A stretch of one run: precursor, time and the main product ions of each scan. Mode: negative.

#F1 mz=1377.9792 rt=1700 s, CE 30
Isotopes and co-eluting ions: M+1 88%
MAJOR	255.233
MODERATE	152.997,281.249,391.226
MINOR	96.971,256.237,283.264,409.236,417.242,673.485

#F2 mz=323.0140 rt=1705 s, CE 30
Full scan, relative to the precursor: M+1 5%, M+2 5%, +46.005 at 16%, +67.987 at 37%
MAJOR	198.999,219.006
MODERATE	192.990,242.988,262.995
MINOR	55.919,225.935,277.906,312.085

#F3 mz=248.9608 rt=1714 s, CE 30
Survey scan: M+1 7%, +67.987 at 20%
MAJOR	112.987
MINOR	103.921,160.992,228.991

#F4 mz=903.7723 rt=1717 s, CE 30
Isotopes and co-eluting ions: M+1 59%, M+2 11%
MAJOR	88.902,139.870,204.048,205.257,239.012,261.920,308.870,333.405,439.408,524.937

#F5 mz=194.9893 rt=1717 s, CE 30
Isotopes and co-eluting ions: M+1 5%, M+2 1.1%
MAJOR	130.994
MINOR	127.002,194.990

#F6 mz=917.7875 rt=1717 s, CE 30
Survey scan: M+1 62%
MAJOR	66.085,157.930,218.876,222.866,410.849,655.908,707.674,710.379,745.955,788.043

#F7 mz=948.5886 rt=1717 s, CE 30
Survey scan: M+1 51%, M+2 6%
MAJOR	70.512,97.261,141.182,188.131,188.875,197.256
MODERATE	71.367,77.400,96.750,202.433

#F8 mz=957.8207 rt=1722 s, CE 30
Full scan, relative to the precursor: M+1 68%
MAJOR	68.928,424.903,476.852,624.687,732.603,934.559,951.520

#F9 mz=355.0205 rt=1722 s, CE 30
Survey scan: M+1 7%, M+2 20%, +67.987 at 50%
MAJOR	210.999,231.005
MODERATE	204.990,251.011,295.000
MINOR	93.034,112.987,148.918,157.920,345.163

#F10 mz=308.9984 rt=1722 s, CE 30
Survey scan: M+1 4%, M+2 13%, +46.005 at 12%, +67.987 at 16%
MAJOR	204.990
MODERATE	224.997
MINOR	107.017,112.987,142.876,245.003,248.980,288.992,296.337,308.998

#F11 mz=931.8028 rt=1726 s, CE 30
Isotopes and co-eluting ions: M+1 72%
MAJOR	65.962,77.908,83.931,335.221,433.160

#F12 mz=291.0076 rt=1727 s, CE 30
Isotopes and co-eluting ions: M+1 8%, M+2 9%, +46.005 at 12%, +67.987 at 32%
MAJOR	187.000
MODERATE	112.987,207.006
MINOR	73.014,87.009,113.062,121.030,166.993,204.990,230.989

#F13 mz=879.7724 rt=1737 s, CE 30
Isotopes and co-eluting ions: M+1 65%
MAJOR	91.079,147.864,188.924,228.187,275.889,599.788,656.089,751.901

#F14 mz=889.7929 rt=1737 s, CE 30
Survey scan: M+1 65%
MAJOR	97.019,162.004,268.862,274.031,445.212,531.698,667.009,754.474

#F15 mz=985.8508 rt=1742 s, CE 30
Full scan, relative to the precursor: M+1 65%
MAJOR	78.946,130.969,190.144,211.826,227.820,344.367,374.365,428.224,979.164

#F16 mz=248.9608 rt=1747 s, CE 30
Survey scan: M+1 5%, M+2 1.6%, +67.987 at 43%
MAJOR	112.987
MINOR	103.921

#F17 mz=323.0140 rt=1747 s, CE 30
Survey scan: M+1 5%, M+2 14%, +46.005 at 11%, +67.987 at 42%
MAJOR	198.999,219.006
MODERATE	192.990,239.012,242.988
MINOR	102.958,262.994,263.130,282.981,303.004

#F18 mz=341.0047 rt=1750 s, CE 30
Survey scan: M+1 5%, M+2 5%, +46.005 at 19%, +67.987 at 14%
MAJOR	216.990,236.996
MINOR	56.044,149.125,239.041,257.003,280.986,300.991,308.723,317.727

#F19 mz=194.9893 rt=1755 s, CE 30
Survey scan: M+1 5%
MAJOR	130.994
MINOR	127.002,194.990

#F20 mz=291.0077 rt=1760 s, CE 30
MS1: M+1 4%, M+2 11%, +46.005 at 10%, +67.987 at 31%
MAJOR	187.000
MODERATE	87.009,112.987,207.005
MINOR	57.034,60.899,69.904,154.997,230.989,291.006

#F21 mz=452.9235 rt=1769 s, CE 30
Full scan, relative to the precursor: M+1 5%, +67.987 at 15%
MAJOR	112.987
MODERATE	69.075
MINOR	82.901,108.961,130.170,166.862,180.974,370.413,380.178,412.006

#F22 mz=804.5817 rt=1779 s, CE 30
MAJOR	281.249
MODERATE	255.233,307.118,524.757,541.138
MINOR	56.004,104.099,189.890,211.898,236.926

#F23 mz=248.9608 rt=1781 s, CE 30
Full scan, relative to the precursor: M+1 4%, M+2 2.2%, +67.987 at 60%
MAJOR	112.987

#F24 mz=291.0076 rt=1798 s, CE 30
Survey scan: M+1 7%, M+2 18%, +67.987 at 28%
MAJOR	187.000
MODERATE	87.009,112.987,207.006
MINOR	154.997,166.993,196.147,230.988,250.995,291.007

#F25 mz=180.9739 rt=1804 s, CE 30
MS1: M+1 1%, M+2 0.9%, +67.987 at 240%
MAJOR	112.987
MINOR	68.996,86.987,92.995,136.985,180.974

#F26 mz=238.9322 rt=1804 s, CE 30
MAJOR	102.958
MODERATE	195.140,223.029
MINOR	69.955,112.987,127.078,154.065,154.993,170.988,195.103

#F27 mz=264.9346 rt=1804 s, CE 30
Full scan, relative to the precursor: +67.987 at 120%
MAJOR	112.987
MINOR	61.988,68.996,69.953,129.977,130.993,194.989,244.985,245.005

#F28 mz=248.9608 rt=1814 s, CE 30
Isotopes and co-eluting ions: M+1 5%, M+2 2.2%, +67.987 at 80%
MAJOR	112.987

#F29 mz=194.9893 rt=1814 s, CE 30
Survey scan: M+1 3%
MAJOR	130.994
MINOR	194.989

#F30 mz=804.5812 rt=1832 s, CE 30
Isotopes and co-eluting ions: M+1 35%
MAJOR	281.249
MODERATE	255.233,447.998
MINOR	66.927,102.989,175.060,271.132,311.155,645.358,762.110

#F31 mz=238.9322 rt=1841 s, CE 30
MAJOR	102.958
MODERATE	195.139
MINOR	57.034,112.987,154.065,155.013,170.988,195.103,198.983,223.029

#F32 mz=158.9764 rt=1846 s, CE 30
MAJOR	115.922
MODERATE	97.067
MINOR	57.034,101.025,115.077,116.922,116.930,130.985

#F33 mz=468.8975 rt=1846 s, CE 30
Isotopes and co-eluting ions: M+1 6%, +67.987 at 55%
MAJOR	112.987
MODERATE	69.034,129.977
MINOR	69.036,171.054,180.974,201.207,201.821,284.994,305.002

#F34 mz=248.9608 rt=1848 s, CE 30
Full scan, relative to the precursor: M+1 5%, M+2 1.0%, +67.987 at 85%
MAJOR	112.987
MINOR	103.921

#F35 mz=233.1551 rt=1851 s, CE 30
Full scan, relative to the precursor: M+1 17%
MAJOR	233.155
MINOR	83.051

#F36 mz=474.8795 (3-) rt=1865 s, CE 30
MAJOR	131.925,165.495,324.352,552.889,670.853,691.251,697.723,702.987,703.229,756.141

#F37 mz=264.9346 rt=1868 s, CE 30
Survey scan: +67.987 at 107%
MAJOR	112.987
MODERATE	61.988
MINOR	68.996,69.955,69.957,96.961,129.977,130.993,194.989,196.961

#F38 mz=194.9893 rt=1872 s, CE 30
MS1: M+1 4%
MAJOR	130.994
MINOR	131.997,194.989

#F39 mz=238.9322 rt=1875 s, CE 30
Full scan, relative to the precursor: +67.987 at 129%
MAJOR	102.958
MODERATE	195.140
MINOR	112.987,135.083,151.114,154.064,167.145,170.988,198.983,223.029

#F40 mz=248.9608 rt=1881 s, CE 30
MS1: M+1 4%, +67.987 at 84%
MAJOR	112.987

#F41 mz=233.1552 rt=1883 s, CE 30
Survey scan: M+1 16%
MAJOR	233.155
MINOR	83.051

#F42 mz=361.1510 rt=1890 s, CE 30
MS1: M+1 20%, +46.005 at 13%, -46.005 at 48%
MAJOR	87.009,99.046,112.987,157.012
MODERATE	74.890,89.058,113.062,180.088,288.294

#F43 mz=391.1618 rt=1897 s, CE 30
MAJOR	102.958,119.948
MODERATE	61.988,102.946,115.922,157.154,266.987,286.993

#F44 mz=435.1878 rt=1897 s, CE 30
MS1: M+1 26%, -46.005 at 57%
MAJOR	87.010,94.926,99.046,112.987,187.942
MODERATE	61.988,112.958,113.062,146.967,376.782

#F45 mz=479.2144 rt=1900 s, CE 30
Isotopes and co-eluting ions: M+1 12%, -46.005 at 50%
MAJOR	69.012,69.014
MODERATE	55.892,61.988,150.933,264.908,389.267
MINOR	82.869

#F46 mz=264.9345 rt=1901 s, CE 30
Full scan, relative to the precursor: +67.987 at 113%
MAJOR	112.987
MODERATE	61.988
MINOR	68.996,129.977,177.068,194.990,224.999,244.985,245.005

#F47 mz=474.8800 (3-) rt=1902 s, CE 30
MAJOR	112.987,228.656,328.981,339.200,426.683,537.413,872.155,1102.049,1205.455,1366.528

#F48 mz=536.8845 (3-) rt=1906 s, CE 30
MAJOR	112.987
MODERATE	180.974,248.961
MINOR	129.977,298.014,299.119,399.570,836.829,1016.891,1589.990

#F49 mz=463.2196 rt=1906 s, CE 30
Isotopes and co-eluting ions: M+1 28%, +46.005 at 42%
MAJOR	57.034,57.073,63.012,87.009,95.051,99.046,114.962,301.980,359.954
MODERATE	160.163

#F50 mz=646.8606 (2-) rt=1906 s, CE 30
MAJOR	97.262,102.958,112.987,238.932
MODERATE	222.961,248.961,290.948
MINOR	252.762,521.735,561.418

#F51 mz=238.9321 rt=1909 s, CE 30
MAJOR	102.958
MODERATE	195.140
MINOR	57.034,112.987,151.114,154.065,164.897,170.989,195.103,223.029

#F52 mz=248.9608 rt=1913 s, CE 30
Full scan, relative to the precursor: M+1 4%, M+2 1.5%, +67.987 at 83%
MAJOR	112.987

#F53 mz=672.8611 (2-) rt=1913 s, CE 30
MAJOR	112.987,248.961
MODERATE	97.262,180.974
MINOR	97.259,129.977,264.949,290.949,316.948,1190.183

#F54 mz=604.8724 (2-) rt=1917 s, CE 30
MAJOR	112.987
MODERATE	180.974,248.961
MINOR	97.262,129.977,139.046,783.778,843.473,897.003,1193.590

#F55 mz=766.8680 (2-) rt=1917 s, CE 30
MAJOR	222.962,290.949
MODERATE	112.987,248.961
MINOR	129.977,180.974,316.948,358.936,406.876,757.357

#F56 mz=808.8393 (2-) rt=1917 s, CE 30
MAJOR	112.987,248.961
MODERATE	180.974,290.949,316.948,332.937,400.924
MINOR	129.977,384.936,1528.055

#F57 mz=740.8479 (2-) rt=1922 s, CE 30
MAJOR	112.987,248.961
MODERATE	129.977,180.974,316.949
MINOR	222.962,400.926,1063.452,1210.945,1424.742

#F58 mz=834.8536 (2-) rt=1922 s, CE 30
MAJOR	290.949
MODERATE	222.962,248.960
MINOR	129.977,180.974,316.949,358.936,384.936,426.924,925.830

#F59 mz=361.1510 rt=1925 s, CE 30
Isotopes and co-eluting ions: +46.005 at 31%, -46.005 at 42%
MAJOR	71.014,87.009,99.046,112.987,157.013,320.998
MODERATE	56.935,97.067,193.790,209.196

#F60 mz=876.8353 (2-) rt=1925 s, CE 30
MAJOR	248.961,316.948
MODERATE	180.974,290.948,332.937,384.935,400.924
MINOR	129.977,222.961,468.911

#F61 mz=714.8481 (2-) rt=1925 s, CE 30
MAJOR	112.987,222.962,238.932,290.949
MODERATE	102.958,129.977,248.960,306.920
MINOR	180.974,1056.204

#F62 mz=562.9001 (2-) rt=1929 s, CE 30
MAJOR	97.262,112.987,222.962
MODERATE	154.975,290.949
MINOR	91.316,145.041,401.405,763.985,1121.567

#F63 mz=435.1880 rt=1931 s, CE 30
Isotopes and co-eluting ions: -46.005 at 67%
MAJOR	73.937,87.009,112.987,113.062,187.943,231.932,249.861,310.993,339.025,412.053

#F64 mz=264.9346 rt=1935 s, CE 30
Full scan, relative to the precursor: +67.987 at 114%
MAJOR	112.987
MINOR	61.988,68.996,129.977,194.989

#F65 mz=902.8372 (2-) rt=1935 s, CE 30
MAJOR	290.949
MODERATE	222.962,248.961,316.948,358.935,426.925
MINOR	129.977,180.974,243.851,341.102

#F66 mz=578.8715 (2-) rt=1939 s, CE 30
MAJOR	97.263,102.958,112.987,222.962
MODERATE	170.945,238.932,290.949
MINOR	116.152,180.974,672.876

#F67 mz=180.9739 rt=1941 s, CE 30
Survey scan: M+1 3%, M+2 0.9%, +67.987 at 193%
MAJOR	112.987
MODERATE	136.985
MINOR	92.995,180.974

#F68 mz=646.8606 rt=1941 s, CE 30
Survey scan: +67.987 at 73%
MAJOR	112.987
MODERATE	61.018,84.924,102.958,211.036,222.962,255.029,443.044,443.912,579.194

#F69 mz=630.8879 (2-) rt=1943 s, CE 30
MAJOR	112.987,222.962,290.949
MODERATE	97.263
MINOR	97.259,154.975,248.960,346.107,681.469,900.764

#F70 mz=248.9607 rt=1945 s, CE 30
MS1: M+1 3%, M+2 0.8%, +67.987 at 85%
MAJOR	112.987

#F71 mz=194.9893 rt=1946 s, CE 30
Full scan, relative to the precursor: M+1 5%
MAJOR	130.994
MINOR	194.990

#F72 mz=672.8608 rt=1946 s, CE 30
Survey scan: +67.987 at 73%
MAJOR	112.987
MODERATE	180.974,248.961
MINOR	61.988,106.858,216.172,262.742,399.736,537.797,560.136

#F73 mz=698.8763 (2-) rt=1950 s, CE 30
MAJOR	112.987,222.962,290.949
MODERATE	154.975,180.974,248.960
MINOR	97.263,316.948,653.104,1051.473

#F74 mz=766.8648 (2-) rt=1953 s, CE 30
MAJOR	290.949
MODERATE	112.987,222.962,248.960
MINOR	143.031,193.849,358.936,499.052,566.422,1118.898

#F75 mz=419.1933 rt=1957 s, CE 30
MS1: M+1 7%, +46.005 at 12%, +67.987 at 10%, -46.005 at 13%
MAJOR	87.009
MODERATE	61.988,70.924,75.060,99.046,112.987,192.065,359.931

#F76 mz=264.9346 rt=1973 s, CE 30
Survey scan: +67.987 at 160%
MAJOR	112.987
MODERATE	61.988
MINOR	68.996,69.967,129.977,130.994,145.185,194.989,224.998,244.984

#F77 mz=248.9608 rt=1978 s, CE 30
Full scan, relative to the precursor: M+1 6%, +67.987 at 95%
MAJOR	112.987

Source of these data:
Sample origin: Homo sapiens
MS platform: Thermo Q Exactive Orbitrap
Run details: strain: MiaPaCa-2; extract: methanol/MTBE/water lipid extraction (upper MTBE phase); material: pancreatic cancer cells; chromatography: Reversed phase; Cadenza CD-C18 HPLC column (3.0 μm) 2.0 mm i.d. x 150 mm length (Imtakt, CD025)
Data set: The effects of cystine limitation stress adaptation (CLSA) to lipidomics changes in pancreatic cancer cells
